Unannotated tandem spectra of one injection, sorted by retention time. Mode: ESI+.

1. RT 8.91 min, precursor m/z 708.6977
  [708.695, 999]
  [691.479, 7]
  [663.463, 8]
  [650.644, 11]
  [632.626, 31]
  [603.538, 37]
  [551.326, 9]
  [547.474, 10]
  [542.849, 14]
  [437.364, 9]
  [435.342, 7]
  [413.266, 8]
  [411.347, 18]
  [409.333, 50]
  [277.219, 8]
  [264.270, 8]
  [184.073, 10]
  [59.064, 90]

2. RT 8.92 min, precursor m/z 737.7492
  [737.745, 999]
  [720.602, 85]
  [720.514, 178]
  [702.579, 327]
  [684.568, 46]
  [650.637, 75]
  [632.629, 191]
  [579.558, 67]
  [579.531, 136]
  [432.292, 74]
  [431.280, 33]
  [367.184, 26]
  [264.266, 59]
  [186.076, 64]
  [185.078, 91]
  [184.073, 143]
  [179.000, 47]
  [88.114, 231]

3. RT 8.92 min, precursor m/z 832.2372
  [832.237, 999]
  [691.646, 10]
  [690.645, 22]
  [649.501, 12]
  [577.118, 21]
  [503.106, 36]
  [489.049, 10]
  [429.085, 41]
  [415.039, 29]
  [355.068, 245]
  [341.014, 31]
  [281.051, 81]
  [266.999, 18]
  [221.083, 39]
  [184.072, 14]
  [147.065, 11]

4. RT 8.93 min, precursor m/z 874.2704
  [874.266, 999]
  [839.548, 13]
  [839.514, 12]
  [823.463, 12]
  [816.695, 15]
  [816.650, 14]
  [816.636, 22]
  [814.526, 16]
  [787.604, 52]
  [787.459, 26]
  [786.615, 32]
  [749.465, 17]
  [689.644, 271]
  [367.199, 29]
  [184.071, 15]
  [59.063, 34]

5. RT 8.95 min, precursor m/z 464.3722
  [464.375, 999]
  [447.347, 36]
  [447.118, 77]
  [429.084, 31]
  [343.014, 36]
  [149.023, 29]
  [88.112, 73]
  [74.098, 688]

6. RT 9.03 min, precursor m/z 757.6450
  [757.646, 999]
  [755.171, 15]
  [698.480, 262]
  [697.592, 17]
  [697.466, 29]
  [613.910, 14]
  [574.524, 12]
  [574.488, 127]
  [573.479, 21]
  [552.519, 26]
  [552.498, 22]
  [184.073, 26]
  [146.982, 33]
  [100.113, 32]
  [59.063, 64]

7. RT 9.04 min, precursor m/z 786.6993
  [786.697, 999]
  [727.519, 53]
  [699.591, 32]
  [645.481, 27]
  [603.521, 22]
  [601.528, 14]
  [601.510, 17]
  [184.073, 349]
  [88.114, 134]

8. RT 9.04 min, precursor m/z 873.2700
  [873.264, 999]
  [815.655, 5]
  [815.602, 19]
  [814.478, 5]
  [813.423, 5]
  [786.605, 61]
  [786.584, 13]
  [720.539, 23]
  [688.649, 18]
  [367.202, 11]
  [185.076, 11]
  [184.073, 60]
  [59.063, 34]

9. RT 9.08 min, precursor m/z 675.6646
  [675.666, 121]
  [640.628, 999]
  [360.353, 198]

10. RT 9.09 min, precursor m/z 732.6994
  [732.698, 999]
  [715.596, 39]
  [547.335, 29]
  [185.077, 18]
  [184.073, 443]
  [88.113, 152]

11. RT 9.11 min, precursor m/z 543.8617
  [543.863, 486]
  [537.395, 270]
  [368.198, 56]
  [367.195, 999]

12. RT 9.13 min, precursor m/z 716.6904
  [716.693, 999]
  [609.254, 10]
  [601.511, 18]
  [59.063, 237]

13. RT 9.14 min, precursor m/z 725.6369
  [725.634, 999]
  [707.679, 11]
  [666.480, 84]
  [665.649, 26]
  [665.463, 51]
  [627.550, 26]
  [627.522, 50]
  [584.517, 19]
  [542.501, 29]
  [542.475, 23]
  [508.435, 13]
  [413.267, 47]
  [365.270, 22]
  [364.254, 26]
  [362.278, 44]
  [361.269, 33]
  [335.122, 139]
  [59.063, 107]

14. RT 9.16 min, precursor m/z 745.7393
  [745.741, 999]
  [184.072, 85]
  [88.113, 478]
  [88.078, 23]

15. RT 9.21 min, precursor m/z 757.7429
  [757.742, 999]
  [698.479, 25]
  [697.589, 113]
  [574.490, 12]
  [338.244, 34]
  [337.242, 43]
  [100.113, 296]
  [83.087, 20]

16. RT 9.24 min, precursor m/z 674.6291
  [639.623, 999]
  [359.346, 148]

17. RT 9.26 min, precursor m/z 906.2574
  [906.259, 999]
  [889.234, 40]
  [876.197, 8]
  [503.103, 18]
  [429.090, 153]
  [415.032, 13]
  [400.994, 7]
  [400.975, 7]
  [369.126, 7]
  [355.069, 125]
  [341.017, 50]
  [324.993, 8]
  [295.106, 15]
  [281.052, 53]
  [266.993, 6]
  [221.087, 34]
  [207.026, 11]

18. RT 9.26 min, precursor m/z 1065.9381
  [978.766, 54]
  [675.665, 247]
  [640.628, 736]
  [391.284, 999]
  [279.156, 48]
  [149.023, 142]

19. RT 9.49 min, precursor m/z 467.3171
  [467.314, 999]
  [449.316, 112]
  [435.276, 70]
  [407.050, 23]
  [406.999, 23]
  [355.079, 21]
  [283.248, 40]
  [263.130, 32]
  [237.114, 67]
  [233.114, 26]
  [217.195, 59]
  [215.179, 56]
  [197.080, 261]
  [151.069, 23]
  [147.122, 24]
  [119.086, 25]
  [89.116, 21]
  [88.114, 32]

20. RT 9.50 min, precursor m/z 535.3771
  [535.380, 999]
  [475.313, 48]
  [475.294, 54]
  [475.265, 35]
  [475.202, 52]
  [458.133, 26]
  [440.137, 17]
  [419.244, 27]
  [363.171, 74]
  [277.148, 20]
  [251.051, 19]
  [237.110, 21]
  [197.079, 287]
  [163.145, 19]
  [159.119, 19]
  [146.017, 22]
  [145.104, 29]
  [119.084, 18]

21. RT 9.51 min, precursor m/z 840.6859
  [822.783, 66]
  [793.561, 318]
  [793.523, 118]
  [782.559, 374]
  [781.595, 90]
  [781.539, 64]
  [775.542, 383]
  [763.503, 590]
  [753.568, 80]
  [725.544, 74]
  [655.562, 999]
  [625.504, 75]
  [551.509, 103]
  [549.488, 86]
  [523.261, 76]
  [494.424, 65]
  [197.082, 114]
  [184.071, 65]

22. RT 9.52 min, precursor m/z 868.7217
  [868.715, 999]
  [865.777, 35]
  [851.753, 29]
  [810.624, 43]
  [810.592, 147]
  [809.630, 24]
  [808.579, 34]
  [791.535, 22]
  [786.606, 23]
  [783.578, 222]
  [781.590, 20]
  [781.507, 23]
  [683.600, 44]
  [651.533, 23]
  [577.514, 40]
  [549.476, 47]
  [521.458, 37]
  [74.097, 23]

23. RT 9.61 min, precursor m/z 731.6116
  [731.607, 999]
  [184.073, 195]

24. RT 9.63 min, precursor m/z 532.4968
  [532.494, 999]
  [515.413, 575]
  [329.214, 195]
  [143.016, 164]
  [123.116, 43]
  [115.021, 23]

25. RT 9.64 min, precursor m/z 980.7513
  [980.755, 379]
  [963.727, 999]
  [655.492, 113]
  [291.233, 78]

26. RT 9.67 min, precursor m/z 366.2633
  [366.262, 136]
  [279.094, 999]
  [201.046, 110]
  [88.113, 552]

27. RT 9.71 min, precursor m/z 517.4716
  [517.471, 999]
  [515.942, 5]
  [480.929, 45]
  [457.276, 5]
  [123.116, 44]
  [81.071, 8]

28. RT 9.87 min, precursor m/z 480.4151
  [372.972, 47]
  [89.117, 403]
  [88.114, 999]

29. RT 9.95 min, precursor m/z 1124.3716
  [1124.369, 999]
  [1080.569, 88]
  [1065.736, 44]
  [1064.688, 22]
  [973.722, 56]
  [941.728, 82]
  [886.679, 79]
  [823.660, 77]
  [782.553, 75]
  [88.122, 31]
  [88.113, 155]

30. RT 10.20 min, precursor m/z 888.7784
  [888.780, 999]
  [885.867, 10]
  [828.718, 11]
  [828.475, 9]
  [803.683, 14]
  [787.651, 12]
  [787.603, 9]
  [615.904, 14]
  [614.888, 10]
  [602.518, 15]
  [601.524, 11]
  [583.840, 42]
  [582.864, 12]
  [582.842, 29]
  [581.828, 20]
  [575.512, 8]
  [573.489, 9]
  [59.063, 33]

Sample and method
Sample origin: Mus musculus
Health: diabetic
Genotype: db/db
Material: retina
Enos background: +/+
Study: Metabolomics Workbench ST000672 - GNPS - Diabetic Microvascular Plasma/Tissue Comparison (part II)
Keywords: Metabolomics Workbench, ST000672, MS analysis
